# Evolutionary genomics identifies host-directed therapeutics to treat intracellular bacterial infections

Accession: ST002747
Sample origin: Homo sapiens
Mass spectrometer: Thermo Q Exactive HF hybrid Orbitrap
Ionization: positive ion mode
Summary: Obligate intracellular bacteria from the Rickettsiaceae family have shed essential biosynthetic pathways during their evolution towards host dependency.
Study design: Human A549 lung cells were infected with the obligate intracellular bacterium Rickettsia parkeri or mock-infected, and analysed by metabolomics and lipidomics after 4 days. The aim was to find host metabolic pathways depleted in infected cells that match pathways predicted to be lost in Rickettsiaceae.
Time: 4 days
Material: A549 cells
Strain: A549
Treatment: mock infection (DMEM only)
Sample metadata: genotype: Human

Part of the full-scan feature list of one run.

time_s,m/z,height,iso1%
604,713.4248,4.5e5,79
604,445.2338,2.6e5,-
604,200.6369,2.5e5,-
605,110.0087,2.2e6,-
605,841.7006,2.4e5,-
605,100.0759,1.6e6,-
605,462.2623,3.3e5,50
605,444.7324,5.3e5,-
605,538.0833,2.5e5,-
606,347.2288,4.3e5,-
606,214.0702,2.5e5,-
606,74.0965,1.4e6,-
606,590.0893,9.6e5,23
606,439.8935,3.6e5,45
606,389.1318,3.6e5,-
606,444.0314,3.6e5,-
606,294.1792,2.4e5,-
607,449.0628,3.0e5,43
607,207.9856,3.0e5,-
607,110.0087,2.9e6,-
607,355.0188,1.4e6,9
607,669.8674,4.7e5,63
607,669.6164,4.7e5,86
607,372.0453,3.5e5,-
608,654.0608,1.2e6,18
608,123.0403,9.4e5,-
608,203.0066,4.3e5,-
608,243.0739,5.4e5,-
608,265.0155,5.4e5,-
608,192.0617,6.2e5,-
608,112.0062,4.3e5,-
608,552.2831,2.6e5,38
609,61.0398,7.7e5,-
609,293.1355,2.6e5,-
609,230.6347,2.4e5,-
609,284.1716,9.7e5,16
609,312.1776,5.2e5,-
610,307.0831,1.7e6,28
610,166.1137,1.4e6,13
610,635.1269,9.8e5,34
610,179.0485,7.0e5,-
610,355.0739,6.8e5,-
610,68.1275,4.7e5,-
610,308.0912,3.7e5,-
610,750.4074,2.8e5,-
610,68.1286,2.6e5,-
610,280.6736,2.4e5,-
610,318.0678,3.9e5,40
610,624.1438,2.4e5,64
611,423.2330,3.9e5,43
611,750.7413,3.1e5,-
611,216.6318,2.6e5,-
611,146.1652,2.6e6,-
611,303.2137,1.1e6,15
611,275.2077,5.5e5,14
611,152.1106,5.0e5,-
612,383.5295,6.0e5,35
612,74.0601,7.2e5,-
613,118.0862,1.7e6,-
613,214.0737,3.3e5,-
613,487.2134,3.2e5,-
613,252.1504,2.7e5,-
614,545.2754,6.2e5,67
614,363.8526,4.3e5,62
614,404.0251,3.3e5,-
614,180.6213,2.3e5,-
614,425.0442,8.8e5,-
615,93.0738,1.1e6,-
615,403.9993,7.0e5,-
615,606.0843,4.2e5,-
615,214.1455,2.5e5,-
615,341.0032,2.9e6,8
615,322.9926,1.8e6,5
615,823.4279,3.6e5,111
615,841.6983,2.6e5,102
615,220.0817,2.5e5,-
616,95.0491,1.2e6,-
616,422.0358,8.5e5,12
616,444.0315,5.8e5,-
616,97.0284,3.6e5,-
616,249.0541,2.9e5,-
616,567.2938,2.8e5,70
616,581.0415,1.5e6,20
616,214.1013,5.7e5,-
616,66.4507,5.1e5,-
616,823.5951,4.8e5,84
616,706.0827,4.2e5,-
616,706.2260,3.0e5,-
616,618.0737,2.8e5,-
616,706.3687,2.8e5,-
616,618.1987,2.7e5,-
616,66.4518,2.5e5,-
617,603.0091,9.7e5,31
617,705.9393,3.3e5,-
617,552.2885,2.3e5,61
617,94.0451,7.9e5,-
618,128.0193,2.7e6,3
618,169.0458,1.5e6,-
618,155.0301,7.3e5,20
618,265.0156,6.2e5,21
618,82.5371,5.8e5,-
618,129.0200,3.6e5,-
618,214.1007,6.7e5,-
618,111.0095,3.7e5,-
618,565.1032,2.8e5,36
618,824.0960,2.7e5,-
619,566.9980,2.4e5,-
620,640.0451,5.2e5,25
620,587.6188,2.8e5,75
621,710.0775,2.3e5,-
622,709.9347,3.2e5,-
622,828.5900,3.5e5,-
622,594.9928,2.2e5,-
623,828.0891,8.4e5,76
623,827.9224,6.1e5,103
623,710.2205,2.6e5,-
624,214.0307,2.8e5,-
625,709.7917,3.3e5,-
625,827.7534,2.4e5,-
625,341.0032,1.7e6,-
625,125.9862,1.2e6,-
625,358.0297,1.1e6,-
627,144.9821,5.4e5,-
627,842.0339,2.4e5,-
627,214.1446,2.6e5,-
628,74.0964,1.4e6,-
628,61.0398,9.0e5,-
628,116.0706,6.9e5,-
629,841.8675,2.6e5,-
630,100.0757,1.9e6,-
630,606.9198,1.1e6,-
631,185.0232,2.5e5,-
631,135.1015,1.0e6,-
631,508.0029,3.5e5,-
631,167.0128,2.8e6,6
633,125.9862,3.0e6,-
633,106.0863,9.1e5,-
633,623.9463,9.0e5,-
633,841.7000,3.9e5,-
633,600.9193,3.8e5,19
633,841.9505,3.0e5,-
633,196.1611,2.8e5,-
633,74.0964,1.3e6,-
633,61.0398,9.6e5,-
633,143.9968,5.9e5,-
634,100.0757,1.7e6,-
634,84.9597,7.1e5,-
636,100.0757,2.0e6,-
636,841.7002,3.6e5,-
637,74.0964,1.4e6,-
638,214.0799,8.2e5,-
639,106.0862,9.7e5,-
640,214.0291,2.8e5,-
640,841.9513,3.4e5,-
641,214.1086,3.3e5,-
642,61.0398,9.2e5,-
642,95.0491,1.7e6,-
644,214.0989,1.3e6,-
644,537.6611,6.8e5,41
645,61.0398,1.0e6,-
645,841.6163,2.7e5,-
646,100.0757,2.0e6,-
646,93.0738,1.2e6,-
646,599.1652,1.3e6,42
647,100.0759,1.8e6,-
647,106.0863,1.1e6,-
648,74.0964,1.5e6,-
648,88.0757,1.1e6,-
649,100.0759,1.6e6,-
649,841.8675,3.5e5,-
649,214.1435,2.2e5,-
651,114.0913,1.0e6,-
651,214.1476,3.3e5,-
651,828.0852,2.3e5,-
652,95.0491,1.8e6,-
652,841.6991,2.5e5,-
653,74.0964,1.2e6,-
654,74.0600,7.6e5,-
654,100.0757,1.9e6,-
655,841.6162,3.0e5,-
656,88.0757,1.3e6,-
656,841.8669,2.8e5,-
656,842.0331,2.3e5,-
657,74.0964,1.4e6,-
657,114.0913,9.6e5,-
657,214.0701,2.5e5,-
658,100.0757,1.9e6,-
658,214.1492,3.1e5,-
659,129.1386,6.2e5,-
660,84.0444,4.0e5,-
661,142.0037,2.3e5,-
661,95.0491,1.9e6,-
661,214.1472,3.4e5,-
663,95.0491,2.0e6,-
664,61.0398,1.1e6,-
665,100.0757,2.0e6,-
666,88.0757,1.4e6,-
666,114.0913,1.1e6,-
666,135.1015,1.0e6,-
668,74.0964,1.4e6,-
668,88.0757,1.4e6,-
670,95.0491,2.2e6,-
670,214.0701,3.8e5,-
670,106.0862,1.5e6,-
672,95.0491,2.2e6,-
672,74.0964,1.3e6,-
672,214.1447,4.0e5,-
674,100.0757,2.1e6,-
676,214.1118,2.3e5,-
677,214.0297,3.1e5,-
678,88.0757,1.6e6,-
678,74.0964,1.4e6,-
678,93.0738,1.0e6,-
678,74.0600,9.3e5,-
679,142.0037,2.4e5,-
679,95.0491,2.3e6,-
679,100.0757,2.1e6,-
681,88.0757,1.8e6,-
681,70.0652,2.3e5,-
683,214.0799,1.2e6,-
684,95.0491,2.3e6,-
684,74.0964,1.5e6,-
684,142.0037,2.4e5,-
685,126.0549,2.4e5,-
686,88.0757,1.7e6,-
686,100.0757,2.0e6,-
687,214.0989,1.4e6,-
688,214.0702,4.6e5,-
688,105.0447,2.7e5,-
689,74.0601,1.1e6,-
690,118.0862,2.2e6,-
690,88.0757,1.8e6,-
690,106.0862,1.6e6,-
691,841.8654,2.6e5,-
692,88.0757,1.8e6,-
694,88.0757,1.9e6,-
694,74.0965,1.5e6,-
695,88.0757,2.1e6,-
695,95.0492,2.7e6,-
696,114.0550,2.3e5,-
698,95.0492,2.3e6,-
698,88.0757,1.9e6,-
699,214.1480,4.2e5,-
699,105.0448,2.5e5,-
700,88.0757,2.1e6,-
700,114.0914,1.1e6,-
700,93.0738,8.5e5,-
700,142.0038,2.4e5,-
701,214.0669,2.5e5,-
702,77.0390,7.5e5,-
703,100.0759,1.8e6,-
703,841.5347,2.6e5,-
704,118.0862,2.0e6,-
704,74.0964,1.2e6,-
704,214.1455,3.9e5,-
705,841.6172,5.2e5,82
706,95.0491,2.3e6,-
706,88.0757,1.8e6,-
706,74.0964,1.4e6,-
708,841.7843,4.3e5,-
708,214.0292,3.0e5,-
708,90.0550,4.5e5,-
708,841.7007,4.2e5,94
709,88.0757,1.7e6,-
709,95.0492,2.3e6,-
709,100.0757,2.2e6,-
709,74.0964,1.4e6,-
711,214.1013,1.5e6,-
712,841.8674,6.2e5,-
712,88.0757,1.8e6,-
713,841.9506,5.2e5,-
713,842.0340,4.7e5,-
713,842.2016,2.9e5,-
714,116.0706,8.2e5,-
714,74.0964,1.5e6,-
715,95.0493,1.7e6,-
716,214.0799,8.0e5,-
717,114.0913,1.1e6,-
719,61.0398,1.4e6,-
